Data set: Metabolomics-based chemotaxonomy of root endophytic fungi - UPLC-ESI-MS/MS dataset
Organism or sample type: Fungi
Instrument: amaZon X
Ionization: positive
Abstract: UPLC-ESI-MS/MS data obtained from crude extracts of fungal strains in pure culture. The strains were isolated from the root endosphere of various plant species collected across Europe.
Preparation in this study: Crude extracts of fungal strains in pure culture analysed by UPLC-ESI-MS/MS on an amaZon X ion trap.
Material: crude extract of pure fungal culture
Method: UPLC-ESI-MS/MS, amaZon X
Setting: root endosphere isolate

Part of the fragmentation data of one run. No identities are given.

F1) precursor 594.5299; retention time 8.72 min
346.059(28)|423.210(24)|479.248(100)|480.270(24)|481.172(16)|522.305(17)|536.224(36)|537.243(12)|538.232(12)|550.212(16)|558.195(21)|564.233(20)|576.217(52)|577.205(46).

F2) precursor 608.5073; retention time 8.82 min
211.053(14)|267.052(100)|268.090(15)|360.133(36)|364.143(82)|365.205(15)|378.227(22)|550.228(39)|551.244(18)|572.232(20)|576.207(39)|577.248(16)|590.243(62)|591.225(30).

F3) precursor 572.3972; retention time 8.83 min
175.111(4)|273.146(4)|288.077(6)|324.061(6)|342.119(8)|360.225(12)|518.259(6)|519.274(4)|536.272(39)|537.260(14)|553.271(8)|553.700(5)|554.221(100)|555.212(27).

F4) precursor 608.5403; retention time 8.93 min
267.076(84)|268.045(13)|336.084(16)|360.118(47)|364.154(51)|378.124(22)|550.272(15)|552.295(12)|572.211(15)|576.216(33)|577.139(18)|580.180(16)|590.254(100)|591.261(46).

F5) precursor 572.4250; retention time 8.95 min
195.044(5)|342.205(4)|343.226(3)|360.199(12)|370.205(3)|450.244(7)|518.285(17)|519.301(7)|536.253(100)|537.222(32)|552.247(4)|553.230(5)|554.245(98)|555.177(28).

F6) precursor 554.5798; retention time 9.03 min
175.139(64)|203.099(20)|270.087(24)|306.117(24)|324.176(97)|352.124(24)|380.158(48)|406.093(22)|432.201(20)|444.234(33)|472.233(22)|526.256(66)|536.245(100)|537.207(41).

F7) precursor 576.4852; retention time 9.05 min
235.043(25)|321.141(15)|364.152(100)|365.078(17)|372.103(16)|416.158(16)|454.194(24)|466.214(23)|484.173(18)|490.252(39)|502.232(33)|518.253(45)|519.196(22)|520.178(19).

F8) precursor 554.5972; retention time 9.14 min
175.189(13)|270.110(20)|306.131(12)|324.117(39)|325.196(14)|342.092(16)|360.176(9)|444.155(11)|500.178(8)|518.375(16)|519.199(19)|526.226(16)|536.237(100)|537.189(40).

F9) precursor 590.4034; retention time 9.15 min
332.239(10)|342.155(44)|343.170(13)|360.164(100)|361.216(19)|480.216(33)|481.122(9)|492.188(12)|518.219(21)|536.257(26)|554.229(53)|555.209(13)|572.252(61)|573.215(10).

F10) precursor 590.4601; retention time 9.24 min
175.163(7)|332.231(7)|342.189(29)|343.233(6)|346.213(4)|360.186(56)|361.182(10)|518.259(23)|519.248(7)|536.255(11)|554.281(23)|555.213(6)|572.265(100)|573.246(25).

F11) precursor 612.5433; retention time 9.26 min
255.097(13)|364.141(100)|365.166(14)|382.142(73)|408.060(13)|526.198(18)|538.248(20)|554.198(27)|555.193(12)|582.254(21)|584.237(17)|594.256(48)|595.209(21)|608.232(15).

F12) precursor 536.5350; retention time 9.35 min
161.106(11)|203.174(96)|204.129(16)|218.001(8)|231.128(7)|242.093(7)|252.067(13)|252.941(7)|270.034(35)|288.071(57)|306.083(100)|307.069(15)|518.193(40)|519.179(16).

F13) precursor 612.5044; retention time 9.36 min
253.071(24)|260.072(18)|364.075(100)|365.070(20)|382.170(84)|390.027(15)|526.289(59)|538.215(25)|554.202(43)|568.133(16)|576.241(14)|584.194(14)|594.187(36)|595.275(31).

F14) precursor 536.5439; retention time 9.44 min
161.067(9)|188.048(11)|203.149(96)|204.128(16)|228.037(11)|252.033(20)|270.086(23)|288.060(100)|289.043(28)|306.068(92)|307.076(16)|500.208(10)|518.219(88)|519.249(15).

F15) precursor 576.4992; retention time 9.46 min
260.014(17)|311.044(27)|328.106(79)|346.068(71)|420.135(15)|454.169(18)|455.095(15)|477.144(19)|490.225(75)|502.244(24)|532.185(41)|548.208(16)|558.212(100)|559.284(27).

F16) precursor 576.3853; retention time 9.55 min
328.066(75)|346.100(73)|490.181(30)|491.158(15)|502.236(33)|518.249(24)|520.215(38)|532.158(18)|538.141(19)|548.182(16)|556.166(29)|557.175(29)|558.235(100)|559.247(17).

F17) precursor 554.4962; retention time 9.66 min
203.174(9)|231.150(6)|270.047(6)|288.111(8)|306.083(9)|324.139(10)|342.164(8)|343.111(5)|500.233(6)|518.208(28)|519.227(8)|525.294(5)|536.195(100)|537.204(43).

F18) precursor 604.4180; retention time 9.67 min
342.178(62)|360.159(100)|361.193(22)|480.234(36)|492.204(34)|518.254(18)|536.226(44)|537.255(16)|554.213(36)|568.261(57)|572.237(23)|585.017(14)|586.235(44)|587.229(14).

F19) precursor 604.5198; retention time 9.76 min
332.169(11)|342.165(52)|343.140(13)|360.145(100)|361.188(18)|480.247(25)|492.219(16)|518.208(32)|536.218(40)|537.248(14)|550.313(11)|554.198(36)|568.266(33)|586.271(20).

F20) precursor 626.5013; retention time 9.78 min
267.003(37)|378.155(49)|382.187(62)|396.077(73)|397.090(33)|422.109(52)|452.167(37)|540.259(41)|552.161(32)|568.203(67)|594.204(70)|598.188(51)|608.271(100)|609.280(34).

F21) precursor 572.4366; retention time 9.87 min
342.195(9)|360.198(19)|361.150(4)|370.158(6)|410.198(5)|422.213(4)|500.257(8)|501.235(5)|518.240(64)|519.284(22)|536.227(39)|537.165(8)|554.251(100)|555.193(24).

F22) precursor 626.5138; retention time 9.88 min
267.074(50)|349.098(100)|350.119(18)|382.172(20)|419.164(40)|422.092(53)|469.137(61)|540.217(17)|552.242(36)|564.241(18)|568.224(23)|596.333(16)|608.142(32)|609.223(21).

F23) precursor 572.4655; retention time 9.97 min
175.148(7)|177.099(5)|195.016(5)|342.132(48)|343.130(12)|360.156(100)|361.189(22)|500.199(9)|518.227(44)|519.219(12)|536.212(37)|537.209(15)|554.232(66)|555.244(21).

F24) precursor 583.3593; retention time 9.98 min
303.170(25)|304.227(5)|349.141(8)|375.149(5)|376.134(6)|523.004(8)|535.044(4)|541.024(100)|542.025(31)|543.104(6)|564.242(9)|565.061(58)|566.066(23)|567.062(7).

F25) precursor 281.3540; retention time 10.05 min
107.061(12)|109.110(9)|111.991(10)|121.052(10)|125.108(25)|138.116(12)|139.046(10)|153.006(20)|154.053(15)|155.035(14)|167.048(52)|168.043(100)|169.051(17)|190.999(14).

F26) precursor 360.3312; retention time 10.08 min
130.092(5)|163.143(3)|170.095(6)|175.123(25)|176.095(5)|177.146(10)|186.037(8)|203.194(4)|205.150(4)|288.156(3)|332.185(29)|333.181(6)|342.161(100)|343.145(22).

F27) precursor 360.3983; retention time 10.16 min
130.075(4)|156.083(6)|170.077(6)|175.157(29)|176.107(3)|177.146(7)|186.054(6)|203.117(3)|231.118(4)|314.171(4)|332.199(38)|333.127(4)|342.190(100)|343.161(23).

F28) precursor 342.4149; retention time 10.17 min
187.091(23)|213.171(33)|234.117(20)|246.103(36)|248.029(30)|253.140(19)|272.067(24)|274.054(20)|283.113(19)|286.097(58)|288.127(94)|300.117(100)|312.226(25)|324.107(23).

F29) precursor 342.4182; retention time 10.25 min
170.062(16)|173.138(30)|213.154(37)|234.081(18)|246.071(29)|255.098(16)|272.158(15)|274.142(16)|283.105(20)|286.088(38)|288.116(100)|289.070(16)|300.122(59)|324.154(17).

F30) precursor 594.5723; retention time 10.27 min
235.046(36)|346.076(28)|364.160(42)|372.043(38)|382.150(69)|390.051(61)|420.144(28)|524.224(22)|536.135(26)|537.234(31)|538.211(32)|576.224(100)|577.236(58)|578.204(27).
